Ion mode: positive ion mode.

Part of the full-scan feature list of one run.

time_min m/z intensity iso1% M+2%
2.55 240.052 2.8e2 - -
2.56 120.081 5.9e2 - -
2.56 485.211 2.0e2 - -
2.63 370.000 1.8e2 - -
2.90 192.145 2.4e2 - -
3.11 392.150 2.7e2 23 11
3.21 191.038 2.5e2 - -
3.22 188.072 4.4e2 - -
3.22 205.101 2.3e2 - -
3.28 158.965 1.9e2 15 -
3.31 502.985 2.9e2 32 28
3.31 422.023 2.5e2 35 -
3.33 207.057 1.5e3 - -
3.33 369.111 1.3e3 24 9
3.33 862.212 1.1e3 38 26
3.33 817.165 5.1e2 44 27
3.33 130.066 4.8e2 - -
3.33 498.166 4.4e2 33 -
3.33 208.068 3.0e2 - -
3.34 414.158 2.1e3 - -
3.34 252.108 1.6e3 - -
3.34 415.166 4.9e2 - -
3.34 253.116 3.1e2 - -
3.34 416.162 3.1e2 - -
3.34 381.140 2.8e2 - -
3.34 907.260 2.5e2 34 -
3.34 254.111 2.4e2 - -
3.34 548.029 1.8e2 - -
3.34 184.120 1.7e2 - -
3.35 202.127 5.9e2 - -
3.42 207.067 2.0e2 - -
3.48 249.090 1.8e2 - -
3.55 279.136 2.7e2 - -
3.61 277.166 3.1e2 - -
3.72 773.207 3.9e2 - -
3.73 741.214 1.5e3 - -
3.73 595.162 3.6e2 28 7
3.81 225.076 1.3e3 - -
3.81 827.155 3.0e2 48 -
3.81 795.220 2.9e2 - -
3.81 826.153 2.2e2 - -
3.81 425.082 2.1e2 - -
3.81 411.087 2.0e2 20 -
3.82 208.075 4.3e2 - -
3.82 664.104 4.3e2 - -
3.82 635.147 4.0e2 36 -
3.82 404.153 3.6e2 24 -
3.82 607.138 3.5e2 59 -
3.82 665.109 3.3e2 41 -
3.82 386.121 3.3e2 - -
3.82 440.039 3.3e2 - -
3.82 790.267 3.1e2 42 -
3.82 441.046 2.8e2 25 -
3.82 387.127 2.7e2 - -
3.82 226.084 2.6e2 16 -
3.82 224.072 2.0e2 - -
3.82 800.193 2.0e2 66 -
3.85 919.112 2.4e2 - -
3.86 399.120 9.0e2 21 11
3.86 237.071 7.5e2 17 8
3.86 160.078 4.4e2 15 -
3.86 532.996 2.2e2 21 29
3.90 193.129 3.5e2 16 11
3.96 440.038 1.8e2 - -
3.97 757.213 4.6e3 36 11
3.97 207.066 5.5e2 - -
3.97 611.155 3.8e2 30 8
3.97 404.154 3.6e2 - -
3.97 225.078 3.3e2 - -
4.01 207.141 4.1e2 18 -
4.15 1343.332 7.0e2 67 31
4.25 595.158 1.3e3 31 10
4.25 433.112 1.7e2 - -
4.34 235.556 2.3e2 - -
4.35 236.186 5.7e2 - -
4.44 399.121 4.4e2 21 -
4.44 237.072 4.2e2 15 -
4.44 160.079 3.5e2 15 -
4.46 799.327 1.9e2 47 22
4.55 207.141 2.6e2 16 -
4.59 579.164 2.4e3 34 8
4.59 433.109 1.2e3 28 -
4.86 734.071 2.3e2 - -
4.87 207.053 1.7e3 - -
4.87 1075.144 1.2e3 46 29
4.87 340.077 8.3e2 - -
4.87 208.076 6.4e2 20 -
4.87 1415.222 6.2e2 70 37
4.87 1045.186 5.5e2 49 21
4.87 341.085 5.0e2 20 -
4.87 698.183 4.6e2 38 -
4.87 1074.141 4.1e2 - -
4.87 323.078 4.0e2 21 -
4.87 358.113 3.5e2 19 -
4.87 705.117 3.2e2 35 -
4.87 175.041 2.9e2 14 -
4.87 703.138 2.8e2 33 -
4.87 679.140 2.2e2 - -
4.87 527.170 2.1e2 - -
4.87 512.203 2.0e2 32 -
4.87 681.154 1.7e2 - -
4.87 1385.258 1.7e2 70 -
4.88 647.116 1.7e3 33 12
4.88 735.076 7.8e2 37 26
4.88 207.484 3.7e2 - -
4.88 225.078 3.4e2 - -
4.88 325.058 2.7e2 - -
4.88 517.132 1.9e2 33 15
4.89 392.044 1.8e2 - -
4.90 813.141 2.0e2 - -
4.91 436.179 4.7e2 21 -
4.91 239.094 2.9e2 15 -
4.91 441.135 2.6e2 23 -
4.96 734.066 2.9e2 - -
4.96 705.114 2.7e2 - -
4.96 395.005 2.4e2 22 27
4.96 358.113 5.4e2 - -
4.96 435.024 3.6e2 - -
4.96 341.085 2.5e2 - -
4.96 436.027 1.8e2 34 16
5.41 465.093 2.2e2 26 -
5.42 575.171 2.2e2 28 15
5.69 202.130 1.8e2 19 -
5.74 369.118 2.4e2 20 -
5.89 398.165 4.8e2 25 14
5.90 236.115 7.3e2 19 13
5.90 451.078 3.3e2 31 -
5.90 532.040 2.2e2 - -
5.91 451.073 2.8e2 37 -
6.33 543.204 2.1e2 33 -
8.41 158.965 3.0e2 - -
8.95 418.222 3.1e2 34 -
8.96 387.177 1.4e3 31 -
8.96 105.072 1.7e2 - -
12.23 484.382 1.8e2 - -
14.61 452.415 1.8e2 44 -
14.72 480.452 1.6e2 - -
14.87 454.427 1.8e2 - -
14.93 282.279 5.1e2 - -
14.94 184.989 2.1e2 - -
14.97 452.418 1.8e2 - -
14.98 454.426 2.1e2 - -
15.05 478.436 2.2e2 - -
15.07 622.269 5.3e2 - -
15.08 620.257 5.0e2 - -
15.09 454.432 2.0e2 - -
15.10 621.263 1.3e3 - -
15.10 466.434 2.5e2 - -
15.22 480.452 3.1e2 - -
15.22 454.433 1.9e2 - -
15.22 111.524 1.9e2 - -
15.23 552.540 1.7e2 - -
15.23 530.471 1.7e2 - -
15.24 452.418 1.8e2 - -
15.26 111.018 9.5e2 - -
15.26 139.991 3.4e2 - -
15.26 100.511 3.4e2 - -
15.26 492.450 2.8e2 - -
15.26 143.965 1.9e2 - -
15.27 112.018 5.5e2 - -
15.30 614.499 1.7e2 - -
15.31 468.448 2.7e2 44 -
15.31 593.272 4.1e2 46 14
15.31 371.103 3.3e2 39 27
15.31 468.445 2.5e2 47 -
15.31 554.173 1.8e2 57 40
15.35 572.501 1.7e2 - -
15.36 182.968 2.0e2 - -
15.38 470.468 1.8e2 - -
15.40 506.468 3.4e2 51 -
15.40 184.989 3.0e2 13 -
15.40 570.474 2.0e2 54 -
15.42 523.498 2.0e2 - -
15.43 452.413 1.9e2 - -
15.44 572.509 1.7e2 - -
15.47 182.970 1.7e2 - -
15.47 614.514 2.1e2 49 -
15.48 454.432 1.7e2 - -
15.49 494.468 3.9e2 42 -
15.52 570.482 2.1e2 - -
15.52 490.437 1.9e2 - -
15.53 530.464 1.9e2 - -
15.56 496.480 3.7e2 - -
15.56 518.466 2.5e2 - -
15.56 594.582 2.0e2 40 -
15.58 554.554 1.8e2 - -
15.58 522.496 4.6e2 - -
15.58 508.483 4.1e2 50 -
15.58 570.474 2.2e2 - -
15.60 484.483 2.0e2 - -
15.62 584.510 1.7e2 - -
15.64 512.507 2.4e2 - -
15.64 580.570 2.2e2 - -
15.64 570.480 2.1e2 - -
15.67 586.524 1.9e2 - -
15.68 520.481 3.7e2 - -
15.69 511.498 1.9e2 - -
15.69 495.470 1.7e2 - -
15.73 536.512 4.5e2 - -
15.73 535.498 2.2e2 - -
